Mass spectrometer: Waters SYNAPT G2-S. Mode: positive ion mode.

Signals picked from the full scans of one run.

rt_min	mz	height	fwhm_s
3.04	461.103	4.5e3	17
3.04	261.073	3.6e3	75
3.04	323.146	3.2e3	25
3.04	189.091	3.0e3	75
3.04	189.127	2.6e3	58
3.04	157.101	2.2e3	42
3.04	393.188	2.1e3	29
3.04	339.177	2.1e3	51
3.04	143.085	2.1e3	41
3.04	365.193	1.7e3	37
3.04	183.065	1.3e3	34
3.12	374.253	5.0e3	20
3.12	421.146	4.6e3	41
3.12	286.108	3.9e3	25
3.12	145.101	3.8e3	100
3.12	297.166	2.9e3	32
3.12	307.151	2.2e3	44
3.12	265.142	2.2e3	45
3.12	169.122	1.5e3	37
3.12	141.069	1.4e3	51
3.12	379.172	1.4e3	58
3.12	309.080	1.1e3	57
3.18	415.135	4.7e3	36
3.18	217.085	2.7e3	34
3.18	295.188	2.3e3	53
3.18	159.081	1.0e3	66
3.18	415.264	9.3e2	24
3.26	159.117	3.3e3	75
3.26	329.161	3.0e3	17
3.26	173.132	2.7e3	54
3.26	447.124	2.6e3	41
3.26	132.081	2.2e3	25
3.26	201.126	1.9e3	37
3.26	123.117	1.6e3	29
3.32	253.105	4.3e3	29
3.32	454.209	3.6e3	17
3.32	548.257	3.6e3	37
3.32	165.091	3.0e3	87
3.32	279.119	3.0e3	24
3.32	249.074	2.2e3	37
3.32	144.080	2.0e3	29
3.32	275.089	1.7e3	32
3.32	431.187	1.7e3	33
3.32	375.177	1.5e3	32
3.32	187.112	1.2e3	20
3.32	229.141	9.7e2	29
3.40	205.085	4.8e3	15
3.40	259.094	4.5e3	17
3.40	330.169	4.0e3	25
3.40	291.119	3.9e3	15
3.40	409.182	3.6e3	20
3.40	225.123	3.4e3	20
3.40	403.098	2.0e3	25
3.40	314.139	2.0e3	29
3.40	448.253	1.1e3	24
3.40	293.172	1.1e3	25
3.46	107.049	4.7e3	29
3.46	429.185	4.6e3	12
3.46	225.043	3.0e3	17
3.46	447.196	2.9e3	15
3.46	267.157	2.4e3	29
3.46	467.184	1.4e3	44
3.46	288.124	1.1e3	41
3.46	447.162	8.5e2	74
3.52	313.108	3.3e3	20
3.52	195.136	2.8e3	15
3.52	305.136	2.1e3	49
3.52	403.171	1.8e3	36
3.52	363.178	1.5e3	70
3.52	321.130	8.6e2	32
3.60	345.169	3.4e3	29
3.60	309.167	2.9e3	17
3.60	391.173	2.7e3	32
3.60	327.158	2.0e3	13
3.60	285.131	1.7e3	37
3.65	231.136	4.9e3	29
3.65	401.141	4.3e3	25
3.65	231.100	2.9e3	79
3.65	203.107	1.9e3	61
3.65	405.187	1.7e3	25
3.65	165.127	1.1e3	44
3.65	414.268	7.7e2	77
3.65	123.044	7.3e2	40
3.65	409.217	6.5e2	24
3.65	381.187	5.1e2	45
3.73	361.163	1.4e3	66
3.73	343.152	1.3e3	37
3.73	152.986	9.1e2	57
3.73	297.184	8.9e2	32
3.73	417.150	8.0e2	54
3.79	305.099	4.8e3	13
3.79	215.106	4.8e3	25
3.79	273.111	4.4e3	17
3.79	189.091	4.4e3	20
3.79	321.166	2.8e3	41
3.79	507.239	2.5e3	25
3.79	333.130	2.1e3	17
3.79	419.202	1.2e3	24
3.79	407.202	1.1e3	24
3.79	297.076	1.0e3	49
3.79	109.065	7.5e2	70
3.79	359.144	6.2e2	29
3.87	355.171	3.3e3	20
3.87	191.143	3.3e3	24
3.87	425.177	3.0e3	15
3.87	408.136	1.2e3	37
3.87	445.110	8.4e2	32
3.87	503.114	7.6e2	15
3.93	153.019	4.6e3	24
3.93	326.196	4.0e3	44
3.93	303.121	3.9e3	25
3.93	443.152	3.6e3	12
3.93	271.095	1.9e3	20
3.93	377.083	1.8e3	29
3.99	469.203	3.9e3	15
3.99	399.161	3.5e3	36
3.99	136.931	1.1e3	138
3.99	445.146	1.1e3	29
3.99	429.113	7.4e2	54
4.07	471.182	3.1e3	17
4.07	419.165	2.4e3	33
4.07	361.199	2.4e3	12
4.07	423.162	1.7e3	12
4.07	351.139	1.6e3	25
4.07	245.116	1.1e3	64
4.07	201.956	8.6e2	151
4.13	227.059	4.3e3	17
4.13	287.200	4.0e3	20
4.13	349.094	3.0e3	29
4.13	182.057	2.9e3	17
4.13	221.115	2.7e3	17
4.13	465.133	2.6e3	25
4.13	523.251	2.2e3	33
4.13	411.125	2.0e3	37
4.13	179.106	1.1e3	45
4.13	187.075	6.8e2	32
4.21	413.140	3.9e3	17
4.21	286.200	3.6e3	32
4.21	207.137	1.1e3	20
4.27	283.153	4.0e3	42
4.27	159.116	3.8e3	25
4.27	172.976	3.5e3	33
4.27	199.148	2.5e3	37
4.27	179.070	2.5e3	25
4.27	319.150	2.4e3	29
4.27	141.070	2.4e3	29
4.27	189.054	2.3e3	32
4.27	337.163	1.9e3	54
4.27	232.997	1.2e3	69
4.27	171.080	1.0e3	37
4.27	152.062	8.2e2	52
4.35	209.116	3.6e3	15
4.35	149.133	3.5e3	20
4.35	103.054	2.9e3	20
4.35	351.105	2.7e3	29
4.35	180.102	1.4e3	49
4.35	132.081	1.4e3	29
4.35	341.193	8.7e2	29
4.35	456.189	8.2e2	45
4.41	195.137	4.9e3	17
4.41	223.072	4.3e3	15
4.41	373.164	3.7e3	20
4.41	393.148	3.0e3	32
4.41	185.064	2.1e3	35
4.41	437.213	1.9e3	37
4.41	193.159	1.9e3	17
4.41	229.086	1.8e3	32
4.41	175.148	1.7e3	33
4.41	375.180	1.6e3	50
4.41	357.168	1.6e3	37
4.41	387.200	1.5e3	17
4.41	259.094	7.9e2	29
4.41	317.137	7.0e2	72
4.47	431.165	4.6e3	17
4.47	301.161	3.9e3	32
4.47	163.075	3.6e3	20
4.47	415.170	3.0e3	49
4.47	314.101	2.4e3	25
4.47	249.147	2.3e3	29
4.47	450.174	2.2e3	37
4.47	140.068	2.0e3	180
4.47	451.153	1.4e3	40
4.47	117.959	5.2e2	53
4.55	275.126	4.5e3	37
4.55	231.136	2.7e3	20
4.55	253.195	2.3e3	25
4.55	305.135	2.0e3	24
4.61	433.181	2.7e3	57
4.61	261.112	2.1e3	20
4.61	219.100	1.7e3	17
4.61	163.039	1.6e3	25
4.61	307.115	1.5e3	28
4.61	181.085	1.3e3	60
4.61	131.951	5.6e2	77
4.69	411.197	5.0e3	21
4.69	271.165	4.7e3	24
4.69	137.987	4.5e3	183
4.69	147.080	3.6e3	20
4.69	423.124	3.3e3	21
4.69	433.146	3.0e3	25
4.69	486.232	1.5e3	32
4.69	427.130	1.3e3	35
4.69	165.070	8.5e2	49
4.75	233.152	4.2e3	37
4.75	395.252	1.8e3	24
4.75	191.940	1.4e3	117
4.75	250.900	1.1e3	73
4.75	151.112	1.0e3	33
4.75	181.932	9.5e2	82
4.75	445.111	7.6e2	33
4.75	387.177	6.2e2	24
4.75	401.155	5.8e2	17
4.75	261.149	5.5e2	33
4.83	165.055	2.5e3	33
4.83	165.091	2.4e3	28
4.83	281.172	2.0e3	52
4.83	223.169	1.5e3	20
4.83	323.182	8.0e2	62
4.88	537.228	4.0e3	12
4.88	465.173	1.9e3	20
4.88	377.194	1.2e3	25
4.88	309.083	1.1e3	62
4.88	209.939	9.5e2	69
4.88	171.149	6.3e2	98
4.88	217.104	5.5e2	77
4.88	407.201	3.6e2	40
4.94	427.157	3.5e3	15
4.94	325.067	9.3e2	20
4.94	192.922	7.3e2	151
4.94	469.167	6.6e2	17
5.02	151.075	5.1e3	17
5.02	370.221	3.3e3	33
5.02	149.096	2.9e3	17
5.02	305.100	2.8e3	41
5.02	177.054	2.4e3	17
5.02	121.101	1.9e3	17
5.02	151.922	1.2e3	89
5.02	361.198	1.1e3	28
5.02	167.107	1.0e3	28
5.02	411.235	7.0e2	25
5.02	286.921	6.3e2	44
5.02	447.123	5.2e2	40
5.08	409.182	5.0e3	17
5.08	271.205	4.3e3	20
5.08	463.155	4.0e3	20
5.08	253.195	3.2e3	20
5.08	419.202	2.6e3	17
5.08	195.065	2.5e3	20
5.08	189.091	1.8e3	28
5.08	161.096	1.7e3	13
5.08	112.956	1.4e3	171
5.08	343.190	1.3e3	24
5.08	192.948	9.0e2	102
5.08	263.090	8.5e2	20
5.08	281.135	5.1e2	45
5.08	309.937	5.0e2	65
5.16	235.169	3.0e3	28
5.16	144.992	6.5e2	73
5.22	435.197	2.2e3	32
5.22	360.183	1.9e3	17
5.22	165.091	1.7e3	20
5.22	133.065	1.7e3	25
5.22	208.943	1.5e3	126
5.22	126.971	1.3e3	175
5.22	218.928	1.2e3	142
5.22	125.986	1.1e3	142
5.22	141.959	8.5e2	134
5.22	209.928	7.1e2	61
5.22	110.976	6.4e2	35
5.22	150.915	3.3e2	25
5.30	113.964	3.9e3	185
5.30	190.933	3.8e3	85
5.30	195.912	3.8e3	89
5.30	268.910	2.5e3	90
5.30	233.115	2.2e3	50
5.30	142.966	9.6e2	139
5.30	154.966	7.2e2	28
5.30	177.091	6.0e2	44
5.36	203.107	3.4e3	17
5.36	175.075	3.0e3	17
5.36	287.125	1.9e3	17
5.36	249.108	1.2e3	37
5.36	236.938	1.1e3	119
5.36	301.077	6.7e2	37
5.36	152.986	5.9e2	65
5.36	141.019	5.2e2	28
5.41	281.117	3.0e3	17
5.41	177.054	2.0e3	15
5.41	254.024	1.1e3	28
5.41	114.971	8.4e2	89
5.41	159.956	7.5e2	139
5.41	305.134	4.8e2	32
5.49	401.177	5.0e3	24
5.49	245.079	4.0e3	25
5.49	407.130	3.4e3	17
5.49	225.146	2.0e3	32
5.49	261.111	1.7e3	20
5.49	130.966	1.3e3	138
5.49	410.149	1.3e3	33
5.49	167.917	1.3e3	110
5.49	245.894	1.2e3	89
5.49	117.935	1.1e3	139
5.49	316.211	5.2e2	28
5.55	158.961	9.8e2	146
5.63	185.064	4.6e3	17
5.63	241.122	4.4e3	17
5.63	357.169	4.3e3	17
5.63	231.137	4.2e3	17
5.63	345.187	3.4e3	25
5.63	172.976	3.3e3	28
5.63	447.162	3.1e3	21
5.63	247.095	2.8e3	17
5.63	433.138	2.2e3	20
5.63	137.132	1.8e3	17
5.63	251.163	1.5e3	17
5.63	239.058	1.4e3	37
5.63	426.143	1.2e3	29
5.63	165.127	1.1e3	45
5.63	431.132	6.4e2	28
5.69	130.050	4.5e3	29
5.69	211.131	1.5e3	37
5.77	459.218	2.0e3	25
5.77	415.156	1.1e3	36
5.77	503.223	8.2e2	25
5.83	149.060	4.0e3	29
5.83	367.170	3.0e3	29
5.83	223.132	2.6e3	25
5.83	205.122	2.6e3	63
5.83	515.210	2.4e3	41
5.83	179.069	2.2e3	24
5.83	121.065	1.8e3	67
5.83	167.071	1.6e3	33
5.83	383.131	1.5e3	33
5.83	497.195	9.0e2	25
5.89	229.143	4.9e3	21
5.89	425.140	4.8e3	49
5.89	211.147	4.4e3	29
5.89	155.085	4.4e3	21
5.89	129.069	4.2e3	50
5.89	423.162	3.2e3	24
5.89	185.132	3.2e3	96
5.89	473.197	3.2e3	12
5.89	152.062	2.9e3	16
5.89	169.102	2.6e3	29
5.89	142.077	2.5e3	41
5.89	357.152	1.6e3	34
5.97	245.117	4.9e3	21
5.97	223.095	4.9e3	25
5.97	469.202	4.6e3	29
5.97	180.102	4.4e3	33
5.97	309.130	3.5e3	12
5.97	479.150	3.1e3	24
5.97	205.086	2.3e3	36
5.97	123.080	2.2e3	26
5.97	265.107	1.6e3	29
5.97	291.157	1.5e3	82
5.97	488.247	1.5e3	34
5.97	303.122	1.3e3	34
5.97	236.169	1.1e3	42
5.97	287.102	8.3e2	29
6.03	427.157	4.8e3	21
6.03	395.204	1.7e3	17
6.11	332.183	5.1e3	21
6.11	324.180	4.6e3	38
6.11	471.217	4.6e3	29
6.11	342.226	4.4e3	29
6.11	221.153	4.4e3	58
6.11	397.183	4.2e3	22
6.11	105.070	3.7e3	62
6.11	412.164	3.5e3	29
6.11	379.172	2.5e3	67
6.11	397.254	2.0e3	33
6.11	433.144	1.8e3	33
6.11	395.166	1.5e3	38
6.11	305.175	9.0e2	29
6.18	115.054	4.5e3	38
6.18	219.137	3.7e3	34
6.18	345.204	3.7e3	33
6.18	233.153	3.5e3	26
6.18	109.101	3.1e3	50
6.18	478.170	3.0e3	33
6.18	161.096	2.5e3	50
6.18	133.064	1.6e3	62
6.18	215.142	1.5e3	49
6.18	435.233	1.5e3	33
6.26	351.139	4.9e3	29
6.26	303.156	4.4e3	21
6.26	167.106	3.2e3	21
6.26	107.085	3.0e3	79
6.26	379.209	3.0e3	58
6.26	203.143	2.5e3	82
6.26	171.116	2.3e3	38
6.26	263.089	2.2e3	24
6.26	547.176	1.9e3	33
6.26	187.111	1.7e3	63
6.26	495.218	1.6e3	67
6.26	265.194	1.4e3	26
6.32	133.101	5.0e3	67
6.32	165.091	4.0e3	34
6.32	165.070	3.2e3	21
